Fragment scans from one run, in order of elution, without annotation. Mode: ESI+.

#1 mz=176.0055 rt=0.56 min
(97.9938, 49%) (98.9894, 5%) (100.9999, 8%) (106.9988, 87%) (107.9964, 7%) (108.9937, 6%) (116.0044, 100%) (117.0020, 15%) (125.0089, 11%) (136.9996, 78%) (137.9961, 12%) (138.9953, 4%) (146.0059, 86%) (147.0053, 19%)

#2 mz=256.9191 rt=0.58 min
(100.8966, 9%) (101.0034, 96%) (106.9965, 17%) (134.9487, 10%) (137.0065, 15%) (146.0094, 11%) (146.9987, 12%) (161.8849, 55%) (162.8768, 15%) (163.8833, 42%) (164.8708, 10%) (165.8804, 23%) (176.9098, 67%) (176.9995, 12%) (178.9065, 100%) (179.0176, 16%) (179.9057, 12%) (180.9049, 55%) (181.8941, 12%) (194.9208, 35%) (196.9141, 24%) (239.1383, 21%)

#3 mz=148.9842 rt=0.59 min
(118.9834, 6%) (120.0766, 6%) (127.9903, 10%) (129.9851, 5%) (134.0972, 43%) (135.1050, 100%) (136.1065, 8%) (141.9398, 6%) (143.9396, 5%) (144.9406, 4%)

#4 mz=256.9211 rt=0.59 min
(101.0039, 45%) (107.0056, 8%) (136.9958, 9%) (137.9998, 13%) (146.0033, 12%) (161.8889, 39%) (163.8834, 32%) (164.8785, 13%) (165.8834, 32%) (175.9951, 9%) (176.9117, 59%) (177.0305, 9%) (178.0582, 8%) (178.9054, 100%) (179.0153, 14%) (179.9057, 12%) (180.9053, 36%) (182.8931, 8%) (194.9183, 9%) (196.9135, 27%) (198.9188, 18%) (239.1449, 9%)

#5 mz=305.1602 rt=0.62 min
(110.9644, 5%) (126.0272, 6%) (134.9823, 5%) (147.0005, 7%) (149.0387, 5%) (150.9447, 7%) (167.0131, 5%) (179.0323, 9%) (182.9984, 5%) (187.0598, 5%) (195.1000, 6%) (205.0452, 7%) (219.0198, 5%) (225.0857, 5%) (228.0389, 18%) (229.0206, 7%) (237.0459, 9%) (261.0116, 8%) (264.9812, 5%) (265.0498, 6%) (279.0123, 10%) (305.1627, 100%)

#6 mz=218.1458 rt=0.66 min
(97.9972, 16%) (98.9943, 20%) (99.9877, 17%) (107.0041, 52%) (108.0037, 23%) (110.0133, 26%) (116.0098, 61%) (117.0070, 31%) (137.0050, 27%) (138.0020, 51%) (139.0006, 17%) (140.0120, 38%) (141.0036, 15%) (142.9958, 15%) (146.0114, 51%) (147.0061, 90%) (148.0078, 20%) (150.0816, 100%) (151.0828, 18%) (162.0773, 18%) (177.0099, 32%) (218.1479, 85%)

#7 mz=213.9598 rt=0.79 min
(97.9954, 25%) (99.9871, 5%) (107.0000, 45%) (107.9905, 4%) (116.0051, 68%) (117.0042, 6%) (125.0090, 9%) (137.0001, 82%) (137.9974, 19%) (146.0063, 100%) (147.0030, 11%) (176.0067, 32%) (177.0058, 4%)

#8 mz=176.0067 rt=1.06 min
(97.9941, 46%) (98.9902, 4%) (106.9990, 75%) (107.9993, 7%) (116.0053, 100%) (117.0014, 10%) (117.9979, 4%) (119.9226, 5%) (125.0083, 20%) (136.9992, 49%) (138.0030, 7%) (138.9963, 5%) (140.0096, 4%) (146.0060, 65%) (147.0052, 12%)

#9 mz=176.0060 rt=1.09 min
(97.9944, 33%) (101.0018, 5%) (106.9996, 54%) (107.9960, 9%) (108.9927, 5%) (116.0045, 100%) (117.0031, 5%) (125.0112, 15%) (136.9993, 57%) (137.9961, 11%) (146.0054, 60%) (147.0054, 16%)

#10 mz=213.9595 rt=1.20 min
(97.9936, 14%) (107.0000, 35%) (107.9976, 6%) (108.9934, 4%) (116.0045, 49%) (117.0043, 8%) (125.0100, 9%) (136.9998, 77%) (137.9998, 14%) (146.0064, 100%) (147.0051, 7%) (176.0070, 44%) (177.0044, 9%)

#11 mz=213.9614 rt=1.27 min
(97.9936, 14%) (98.9833, 5%) (106.9995, 24%) (107.9943, 4%) (116.0035, 42%) (125.0112, 4%) (136.9997, 100%) (137.9997, 15%) (146.0068, 84%) (147.0061, 13%) (176.0053, 16%) (177.0047, 11%)

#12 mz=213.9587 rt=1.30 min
(90.9778, 6%) (97.9941, 26%) (98.9873, 7%) (106.9988, 34%) (116.0048, 58%) (125.0106, 5%) (136.9993, 87%) (137.9985, 8%) (146.0065, 100%) (147.0043, 22%) (176.0063, 42%) (177.0036, 7%)

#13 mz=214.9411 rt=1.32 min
(90.9825, 5%) (97.9951, 18%) (99.9893, 5%) (106.9996, 33%) (107.9888, 8%) (108.9946, 5%) (116.0060, 38%) (117.0046, 9%) (117.9991, 6%) (125.0135, 8%) (137.0014, 67%) (137.9981, 12%) (138.9980, 5%) (139.0762, 5%) (146.0067, 100%) (147.0016, 22%) (147.9992, 5%) (176.0097, 33%) (177.0070, 16%)

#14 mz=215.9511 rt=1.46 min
(97.9951, 30%) (106.9988, 26%) (108.9959, 4%) (116.0030, 56%) (117.9993, 4%) (125.0144, 14%) (126.0107, 6%) (136.9172, 5%) (137.0000, 100%) (137.9184, 4%) (137.9995, 21%) (138.9964, 7%) (140.0048, 12%) (146.0051, 98%) (147.0000, 20%) (147.9975, 6%) (176.0059, 38%) (177.0039, 8%)

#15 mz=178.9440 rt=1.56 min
(98.9909, 18%) (99.9891, 12%) (101.0033, 100%) (102.9997, 15%) (106.9994, 40%) (107.9985, 26%) (108.9973, 26%) (110.0104, 22%) (116.0033, 30%) (117.0044, 32%) (117.9987, 12%) (119.0098, 9%) (126.0060, 13%) (137.0038, 27%) (137.9986, 46%) (140.0101, 41%) (140.9962, 11%) (143.0157, 9%) (146.0063, 16%) (147.0075, 19%) (148.0050, 26%) (148.9987, 17%)

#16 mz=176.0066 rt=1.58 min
(90.9868, 5%) (97.9950, 43%) (98.9892, 5%) (106.9991, 80%) (107.9949, 6%) (116.0048, 100%) (116.9625, 5%) (117.0052, 8%) (119.9200, 9%) (125.0109, 13%) (126.0122, 6%) (136.9989, 55%) (138.0025, 7%) (146.0068, 80%) (146.9992, 9%)

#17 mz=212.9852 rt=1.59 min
(97.9931, 21%) (99.9836, 11%) (106.9992, 33%) (108.9890, 5%) (116.0044, 65%) (125.0111, 10%) (134.9787, 9%) (136.9692, 5%) (136.9982, 96%) (137.0532, 6%) (137.9978, 5%) (146.0075, 100%) (176.0066, 42%)

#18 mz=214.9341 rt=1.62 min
(97.9950, 16%) (98.9906, 6%) (106.9981, 15%) (116.0050, 56%) (117.0050, 5%) (125.0117, 11%) (137.0000, 89%) (137.9976, 9%) (138.9967, 9%) (146.0060, 100%) (147.0053, 19%) (148.0007, 7%) (176.0064, 24%) (177.0106, 9%) (178.0012, 5%)

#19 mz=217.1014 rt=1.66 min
(97.9957, 12%) (98.9964, 8%) (99.9885, 13%) (107.0001, 40%) (107.9899, 12%) (108.9977, 11%) (116.0053, 67%) (116.9999, 18%) (117.9994, 19%) (123.9803, 9%) (125.0090, 15%) (137.0000, 94%) (137.0913, 6%) (137.9970, 17%) (140.0073, 16%) (146.0072, 100%) (147.0024, 32%) (147.9996, 14%) (155.0165, 13%) (159.0138, 14%) (176.0068, 63%) (177.0024, 7%)

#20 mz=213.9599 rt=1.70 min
(89.9811, 8%) (90.9789, 4%) (97.9944, 20%) (98.9868, 9%) (99.9930, 4%) (102.0505, 6%) (106.9986, 50%) (108.9941, 5%) (116.0035, 56%) (117.0025, 7%) (125.0097, 10%) (126.0125, 7%) (136.9668, 5%) (136.9993, 69%) (137.9991, 19%) (139.0007, 5%) (146.0079, 100%) (147.0046, 18%) (161.0370, 4%) (176.0068, 26%)

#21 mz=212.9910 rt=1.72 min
(97.9938, 6%) (106.9991, 18%) (116.0045, 36%) (125.0154, 5%) (137.0006, 46%) (137.9900, 6%) (146.0070, 100%) (147.0071, 6%) (176.0046, 28%)

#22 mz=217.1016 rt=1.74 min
(78.9288, 5%) (97.9962, 15%) (98.9865, 5%) (99.9918, 9%) (106.9986, 29%) (107.9949, 12%) (108.9881, 4%) (116.0051, 57%) (117.0011, 5%) (125.0127, 4%) (137.0000, 61%) (137.9933, 13%) (138.9973, 7%) (140.0100, 6%) (140.9938, 8%) (146.0067, 100%) (147.0033, 24%) (148.0030, 8%) (176.0068, 20%) (177.0022, 13%) (217.1044, 15%)

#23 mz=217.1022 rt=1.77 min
(97.9965, 20%) (106.9992, 46%) (107.9980, 6%) (108.9844, 9%) (108.9996, 9%) (116.0049, 31%) (117.0023, 16%) (125.0133, 25%) (136.9994, 100%) (137.0913, 6%) (137.9956, 9%) (138.9881, 8%) (140.0164, 9%) (140.9997, 11%) (146.0068, 87%) (147.0027, 22%) (148.0108, 9%) (159.0077, 7%) (176.0052, 20%) (176.9964, 11%) (177.0143, 9%) (217.1031, 9%)

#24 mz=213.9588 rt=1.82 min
(90.9847, 8%) (97.9947, 15%) (98.9916, 4%) (106.9977, 36%) (107.9964, 7%) (116.0050, 51%) (117.0033, 9%) (136.9995, 99%) (137.0710, 5%) (137.9974, 13%) (138.9890, 5%) (146.0057, 100%) (147.0025, 16%) (155.0122, 7%) (176.0041, 33%) (177.0039, 4%)

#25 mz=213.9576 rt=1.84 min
(97.9945, 12%) (106.9993, 39%) (116.0056, 45%) (116.9937, 6%) (117.9981, 7%) (125.0119, 4%) (137.0002, 67%) (137.9998, 14%) (146.0063, 100%) (147.0073, 14%) (176.0069, 24%) (177.0057, 10%)

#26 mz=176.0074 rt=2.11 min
(97.9939, 47%) (98.9931, 6%) (99.9877, 6%) (101.0050, 8%) (106.9996, 78%) (107.9948, 5%) (108.9956, 5%) (116.0049, 100%) (117.0027, 10%) (118.0000, 4%) (125.0109, 16%) (137.0000, 71%) (137.9964, 10%) (138.9953, 4%) (140.0077, 5%) (146.0067, 84%) (147.0046, 22%) (148.0048, 6%)

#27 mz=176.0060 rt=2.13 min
(90.9838, 5%) (97.9939, 39%) (98.9903, 5%) (100.9988, 6%) (106.9993, 70%) (107.9975, 6%) (116.0056, 100%) (117.0005, 5%) (118.0013, 5%) (125.0109, 13%) (137.0005, 32%) (137.9990, 7%) (140.0110, 4%) (146.0062, 61%) (147.0062, 9%)

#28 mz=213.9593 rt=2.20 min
(97.9931, 46%) (98.9845, 6%) (106.9991, 52%) (107.9955, 18%) (108.9952, 11%) (116.0055, 63%) (116.9997, 10%) (125.0146, 18%) (125.9962, 8%) (136.9616, 8%) (137.0013, 93%) (137.0421, 5%) (137.9957, 14%) (138.9889, 6%) (146.0056, 100%) (147.0045, 26%) (155.0132, 11%) (176.0079, 27%) (177.0021, 10%)

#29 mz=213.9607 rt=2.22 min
(97.9952, 27%) (98.9898, 5%) (106.9995, 41%) (107.9973, 8%) (108.9885, 7%) (116.0027, 27%) (116.9983, 8%) (125.0087, 15%) (134.0126, 5%) (137.0004, 100%) (137.9962, 15%) (143.1320, 4%) (146.0058, 83%) (147.0022, 8%) (176.0054, 22%) (177.0069, 7%)

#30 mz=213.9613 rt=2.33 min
(97.9947, 10%) (98.9902, 5%) (99.9899, 4%) (106.9988, 27%) (108.9978, 6%) (116.0048, 35%) (125.0113, 12%) (136.9992, 85%) (137.9950, 8%) (138.9976, 7%) (146.0047, 100%) (147.0045, 17%) (155.0073, 5%) (176.0023, 26%) (177.0006, 6%)

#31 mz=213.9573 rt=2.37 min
(97.9952, 21%) (98.9937, 7%) (99.9862, 9%) (106.9991, 30%) (107.9923, 4%) (116.0043, 41%) (117.0093, 4%) (117.9922, 5%) (125.0116, 16%) (136.9995, 98%) (137.9995, 14%) (138.9926, 4%) (146.0050, 100%) (146.9985, 7%) (155.0118, 4%) (176.0083, 21%) (177.0011, 4%)

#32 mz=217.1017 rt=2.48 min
(97.9938, 34%) (98.9881, 10%) (99.9910, 11%) (107.0009, 18%) (107.9909, 18%) (108.9941, 10%) (110.0038, 12%) (116.0047, 65%) (117.0000, 15%) (125.0168, 9%) (136.9988, 54%) (137.9959, 25%) (138.9937, 10%) (140.0109, 16%) (140.9921, 8%) (146.0071, 100%) (147.0050, 19%) (148.0034, 13%) (159.0122, 9%) (176.0062, 26%) (177.0127, 8%) (217.0994, 12%)

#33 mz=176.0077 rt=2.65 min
(90.9846, 6%) (97.9950, 27%) (98.9884, 5%) (99.9904, 6%) (106.9982, 100%) (107.9972, 9%) (116.0053, 65%) (116.9982, 9%) (117.9988, 6%) (125.0101, 9%) (136.9999, 51%) (137.9534, 5%) (137.9956, 6%) (146.0057, 48%) (147.0040, 6%) (147.9994, 4%)

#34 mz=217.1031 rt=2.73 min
(90.9805, 6%) (97.9945, 17%) (99.9903, 15%) (106.9982, 20%) (109.9883, 10%) (116.0021, 22%) (116.9963, 9%) (118.0039, 13%) (125.0088, 12%) (136.9986, 73%) (137.0425, 6%) (137.9970, 28%) (139.0317, 6%) (140.0151, 7%) (140.9964, 10%) (146.0076, 100%) (147.0048, 27%) (148.0018, 12%) (158.9915, 7%) (176.0027, 22%) (176.9981, 9%) (178.0045, 9%)

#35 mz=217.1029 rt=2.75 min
(97.9917, 21%) (98.9956, 6%) (107.0006, 54%) (107.9854, 10%) (108.0007, 14%) (116.0065, 65%) (117.0072, 10%) (117.9993, 16%) (125.0087, 15%) (126.0077, 13%) (137.0001, 60%) (137.9958, 39%) (138.9828, 8%) (140.0082, 8%) (140.9971, 6%) (146.0044, 100%) (147.0056, 18%) (148.0027, 18%) (159.9665, 6%) (176.0101, 22%) (176.9941, 6%) (217.1025, 18%)

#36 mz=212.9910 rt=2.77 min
(97.9945, 24%) (107.0012, 21%) (116.0056, 42%) (117.0062, 6%) (125.0075, 13%) (137.0007, 100%) (137.9908, 6%) (146.0058, 77%) (147.0008, 6%) (176.0083, 38%) (177.0102, 10%)

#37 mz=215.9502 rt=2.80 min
(89.9811, 9%) (97.9932, 15%) (106.9989, 26%) (107.9962, 7%) (116.0027, 43%) (117.0024, 13%) (117.9974, 4%) (125.0085, 8%) (136.9990, 63%) (137.9986, 28%) (138.9968, 10%) (140.0081, 7%) (146.0061, 100%) (147.0010, 25%) (148.0054, 6%) (155.0116, 11%) (176.0091, 25%) (177.0028, 11%)

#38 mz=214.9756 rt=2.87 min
(97.9957, 17%) (99.9897, 7%) (106.9986, 27%) (107.9892, 9%) (116.0060, 37%) (117.0017, 9%) (125.0131, 5%) (137.0006, 99%) (137.9967, 8%) (138.9873, 5%) (139.0050, 5%) (146.0069, 100%) (147.0032, 10%) (147.9966, 4%) (176.0095, 31%) (177.0052, 7%)

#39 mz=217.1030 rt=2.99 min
(97.9929, 27%) (98.9892, 7%) (106.9984, 36%) (107.9919, 7%) (108.9960, 12%) (110.0097, 7%) (116.0041, 57%) (117.0044, 13%) (136.9986, 77%) (137.9953, 25%) (140.0134, 6%) (141.0002, 11%) (143.9852, 11%) (146.0063, 100%) (147.0095, 12%) (148.0023, 13%) (150.0081, 6%) (150.0761, 13%) (157.0123, 11%) (176.0076, 34%) (176.9963, 13%) (217.1053, 18%)

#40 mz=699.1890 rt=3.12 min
(179.0377, 6%) (273.0540, 9%) (275.0800, 5%) (276.0707, 6%) (341.0793, 5%) (358.0940, 6%) (359.0591, 20%) (361.0886, 100%) (362.0881, 18%) (363.0639, 9%) (363.0988, 16%) (377.0511, 6%) (379.0745, 10%) (379.1029, 8%) (380.1069, 8%) (527.1318, 30%) (527.6301, 17%) (527.6873, 11%) (528.1248, 14%) (528.6454, 8%) (534.1039, 7%) (536.1187, 6%)

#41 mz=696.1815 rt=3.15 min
(257.0768, 8%) (259.0944, 6%) (261.0692, 5%) (285.0717, 5%) (303.0874, 6%) (321.0916, 4%) (328.0614, 5%) (340.0681, 9%) (341.0697, 4%) (349.0635, 4%) (358.0807, 6%) (359.0626, 12%) (361.0886, 100%) (362.0893, 11%) (526.1263, 8%) (526.6198, 5%) (527.1279, 41%) (527.6379, 32%) (528.1183, 10%) (528.1323, 9%) (528.6455, 5%) (637.1326, 5%)

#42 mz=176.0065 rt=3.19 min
(97.9950, 18%) (98.9868, 4%) (99.9914, 9%) (101.0084, 9%) (102.1373, 6%) (106.9995, 79%) (107.9948, 16%) (108.9970, 10%) (115.9595, 5%) (116.0044, 78%) (117.0012, 20%) (117.9930, 5%) (118.9162, 5%) (125.0123, 18%) (126.0036, 5%) (134.9843, 5%) (137.0005, 49%) (137.9959, 7%) (138.9948, 7%) (146.0059, 100%) (147.0004, 20%) (148.0067, 13%)

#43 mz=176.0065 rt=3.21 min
(97.9941, 34%) (98.9923, 10%) (106.9994, 44%) (107.9947, 9%) (108.9950, 9%) (116.0043, 100%) (117.0026, 11%) (117.9952, 5%) (125.0109, 14%) (136.9990, 54%) (137.9989, 18%) (146.0078, 65%) (147.0034, 12%) (148.0092, 6%)

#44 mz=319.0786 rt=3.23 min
(116.9638, 11%) (133.0629, 12%) (136.0527, 10%) (151.0447, 14%) (162.9727, 100%) (164.9724, 13%) (177.0111, 13%) (180.9806, 55%) (189.0898, 10%) (198.9882, 15%) (199.0595, 9%) (205.0523, 9%) (214.0464, 10%) (229.0863, 11%) (233.0356, 10%) (240.9819, 45%) (245.0812, 11%) (257.0745, 17%) (258.0489, 10%) (273.0816, 20%) (301.0717, 10%) (303.0644, 11%)

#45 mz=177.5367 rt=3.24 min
(89.9758, 6%) (90.9816, 5%) (97.9949, 55%) (98.9939, 7%) (101.0026, 34%) (106.9996, 70%) (107.9944, 23%) (110.0085, 9%) (116.0056, 100%) (117.0057, 25%) (124.9843, 6%) (125.0083, 15%) (130.0689, 7%) (137.0005, 66%) (138.0010, 34%) (138.9935, 11%) (140.0099, 18%) (141.0000, 9%) (142.9418, 6%) (146.0052, 93%) (147.0040, 12%) (148.0034, 7%)

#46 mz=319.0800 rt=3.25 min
(147.9535, 14%) (151.0210, 10%) (151.0366, 25%) (162.9724, 100%) (163.9782, 9%) (175.0747, 13%) (180.9818, 20%) (181.9886, 15%) (199.0016, 9%) (205.0523, 10%) (217.0844, 9%) (229.0814, 16%) (240.9873, 35%) (242.9827, 14%) (245.0839, 11%) (255.0686, 10%) (258.9885, 13%) (259.0686, 16%) (277.0622, 9%) (285.0844, 14%) (301.0699, 21%) (302.0749, 9%)

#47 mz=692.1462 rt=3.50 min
(245.0708, 10%) (253.0856, 10%) (273.0742, 19%) (290.0452, 12%) (304.0381, 9%) (311.1523, 10%) (314.0531, 9%) (321.1572, 9%) (327.1573, 13%) (329.1780, 10%) (347.0569, 14%) (356.0518, 11%) (359.0712, 100%) (360.0750, 19%) (367.1740, 9%) (377.0586, 14%) (388.1590, 13%) (440.1474, 10%) (524.1068, 30%) (524.6084, 34%) (525.1058, 18%) (525.6248, 16%)

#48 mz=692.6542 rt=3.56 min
(195.0263, 6%) (273.0719, 9%) (290.0258, 6%) (295.0238, 9%) (296.0444, 6%) (301.0642, 12%) (302.0501, 6%) (304.0372, 8%) (319.0743, 9%) (356.0715, 13%) (357.0105, 6%) (357.0376, 12%) (357.0825, 9%) (359.0710, 100%) (360.0779, 15%) (375.0412, 7%) (524.1094, 35%) (524.6085, 29%) (525.1014, 23%) (525.6238, 11%) (526.0913, 9%) (526.1263, 7%)

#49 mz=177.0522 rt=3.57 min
(97.9940, 49%) (98.9897, 10%) (101.0039, 15%) (106.9360, 5%) (106.9986, 74%) (107.9930, 10%) (108.9951, 10%) (110.0131, 5%) (115.9265, 5%) (115.9741, 5%) (116.0053, 100%) (117.0043, 10%) (117.9986, 11%) (125.0123, 39%) (130.0657, 37%) (131.0656, 5%) (137.0013, 62%) (137.9995, 17%) (138.9957, 6%) (139.9986, 9%) (146.0069, 75%) (147.0075, 12%)

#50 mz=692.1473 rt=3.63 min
(261.0226, 5%) (273.0692, 16%) (281.0413, 6%) (290.0418, 9%) (295.0392, 7%) (301.0701, 10%) (304.0410, 20%) (319.0789, 9%) (338.0426, 8%) (347.0468, 5%) (356.0615, 13%) (359.0717, 100%) (360.0745, 16%) (375.0366, 6%) (377.0811, 9%) (393.0434, 5%) (524.1021, 81%) (524.6094, 40%) (525.1143, 23%) (525.6039, 5%) (526.1104, 6%) (526.5978, 5%)

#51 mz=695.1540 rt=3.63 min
(245.0814, 5%) (259.0576, 4%) (261.0161, 4%) (270.0243, 6%) (273.0740, 8%) (290.0439, 4%) (301.0645, 7%) (319.0748, 5%) (357.0294, 5%) (359.0706, 100%) (360.0751, 20%) (377.0852, 7%) (515.0952, 4%) (524.1033, 38%) (524.6066, 31%) (525.1031, 15%)

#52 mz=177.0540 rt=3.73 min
(89.9816, 5%) (90.9798, 6%) (97.9949, 96%) (99.9890, 9%) (101.0059, 38%) (106.9995, 90%) (107.9770, 5%) (107.9985, 7%) (108.9955, 15%) (110.0052, 5%) (116.0062, 100%) (117.0034, 11%) (117.9999, 9%) (125.0096, 22%) (126.0051, 9%) (137.0002, 56%) (137.0746, 5%) (138.0007, 13%) (138.9935, 16%) (140.0128, 31%) (146.0075, 92%) (147.0052, 22%)

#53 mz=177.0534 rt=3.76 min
(89.9762, 11%) (90.9886, 10%) (91.9824, 6%) (97.9951, 78%) (98.9902, 32%) (99.9919, 19%) (101.0022, 28%) (106.9996, 95%) (107.9984, 23%) (108.9943, 16%) (110.0050, 8%) (116.0057, 100%) (118.0033, 6%) (125.0095, 22%) (125.9996, 11%) (136.9995, 87%) (137.9949, 14%) (138.9948, 6%) (140.0116, 10%) (146.0064, 81%) (147.0045, 17%) (148.0038, 8%)

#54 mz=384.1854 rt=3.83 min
(102.0504, 8%) (102.0895, 17%) (110.0580, 8%) (118.0799, 9%) (128.0703, 15%) (130.0890, 8%) (132.0964, 8%) (133.0969, 10%) (136.9782, 9%) (145.0961, 46%) (152.9480, 8%) (160.0962, 13%) (161.0897, 92%) (200.1032, 9%) (243.1709, 21%) (271.1656, 19%) (272.1636, 8%) (288.1616, 8%) (305.1671, 100%) (306.1631, 29%) (306.1766, 19%) (309.1748, 9%)

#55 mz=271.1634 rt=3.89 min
(113.0364, 4%) (127.0498, 5%) (141.0658, 7%) (144.0981, 6%) (153.0606, 5%) (171.1095, 17%) (179.0823, 6%) (183.1127, 32%) (195.1112, 5%) (197.1284, 13%) (208.1307, 4%) (209.1254, 5%) (211.1037, 9%) (212.1096, 6%) (237.1588, 18%) (238.1472, 5%) (239.1262, 5%) (253.1457, 4%) (254.1607, 32%) (256.1343, 14%) (257.1339, 4%) (271.1621, 100%)

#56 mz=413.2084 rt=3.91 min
(160.1028, 5%) (198.1096, 9%) (207.0830, 5%) (245.1176, 7%) (253.0770, 13%) (273.1151, 5%) (282.1226, 9%) (302.1180, 6%) (319.1106, 22%) (320.1129, 8%) (333.0176, 5%) (337.2702, 7%) (351.0590, 7%) (352.0378, 8%) (352.0658, 5%) (354.0833, 7%) (374.1812, 5%) (391.1283, 5%) (413.2103, 100%)

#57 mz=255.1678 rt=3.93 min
(116.0131, 8%) (125.0648, 9%) (138.0821, 10%) (153.0538, 11%) (155.0083, 9%) (160.0183, 7%) (167.0806, 13%) (171.1106, 28%) (177.0282, 8%) (179.9607, 8%) (181.0926, 13%) (195.1134, 15%) (196.1207, 9%) (209.1171, 9%) (210.1290, 16%) (213.1650, 11%) (223.1280, 27%) (237.1477, 11%) (238.1665, 21%) (240.1533, 14%) (253.0854, 17%) (255.1669, 100%)

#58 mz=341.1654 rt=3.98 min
(147.0652, 6%) (237.1644, 7%) (253.0761, 100%) (254.0664, 12%) (254.0866, 15%) (321.1303, 6%)

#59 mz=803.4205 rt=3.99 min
(253.0774, 35%) (337.2445, 5%) (337.2809, 4%) (412.2831, 10%) (413.2069, 100%) (413.2966, 7%) (414.2148, 23%) (430.2892, 10%) (466.3152, 5%) (488.2979, 10%) (489.2551, 5%) (489.3106, 6%) (567.2665, 4%)

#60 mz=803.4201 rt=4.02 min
(209.1349, 7%) (253.0816, 57%) (254.0787, 10%) (271.1427, 6%) (293.1373, 7%) (412.2759, 6%) (413.2086, 100%) (414.2088, 27%) (415.2206, 8%) (443.2099, 5%) (466.2856, 9%) (466.3280, 11%) (467.3160, 8%) (488.2982, 15%) (534.1713, 5%)

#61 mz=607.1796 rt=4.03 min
(144.1037, 16%) (170.0735, 10%) (175.0946, 13%) (231.0713, 13%) (243.0654, 14%) (257.0851, 19%) (259.0959, 11%) (259.1675, 12%) (269.0862, 12%) (271.1584, 15%) (273.1809, 9%) (285.0755, 100%) (286.0668, 16%) (286.0855, 36%) (287.0842, 29%) (287.1647, 25%) (288.0934, 10%) (305.1018, 31%) (553.1025, 9%) (561.1636, 9%) (589.1766, 31%) (590.1624, 13%)

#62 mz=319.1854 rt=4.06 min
(128.0274, 13%) (141.0662, 10%) (144.1013, 100%) (145.1071, 11%) (152.1028, 12%) (159.0426, 18%) (162.9725, 46%) (170.0982, 10%) (180.9863, 22%) (187.1064, 9%) (194.9927, 11%) (207.0433, 14%) (207.0663, 35%) (211.1429, 11%) (228.1645, 10%) (239.1368, 11%) (240.9817, 49%) (271.1736, 19%) (275.1303, 14%) (298.0539, 11%) (301.0967, 10%) (303.1207, 13%)

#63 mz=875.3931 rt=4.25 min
(251.0132, 10%) (253.0663, 9%) (315.0891, 13%) (335.1107, 10%) (344.0991, 9%) (359.0782, 40%) (360.0846, 11%) (361.1182, 14%) (377.0938, 83%) (378.0718, 10%) (379.1088, 9%) (395.0821, 16%) (573.2169, 18%) (574.2061, 11%) (601.2302, 16%) (602.2568, 10%) (617.2390, 100%) (618.2126, 27%) (618.2462, 29%) (619.1901, 12%) (621.2363, 9%) (721.1707, 9%)

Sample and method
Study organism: Fungi
Acquired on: maXis
Study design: A collection of fungal isolates from varied environments profiled by LC-MS on a maXis instrument for the GNPS platform.
Run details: method: maXis
Dataset: Fungi Collection
Accession: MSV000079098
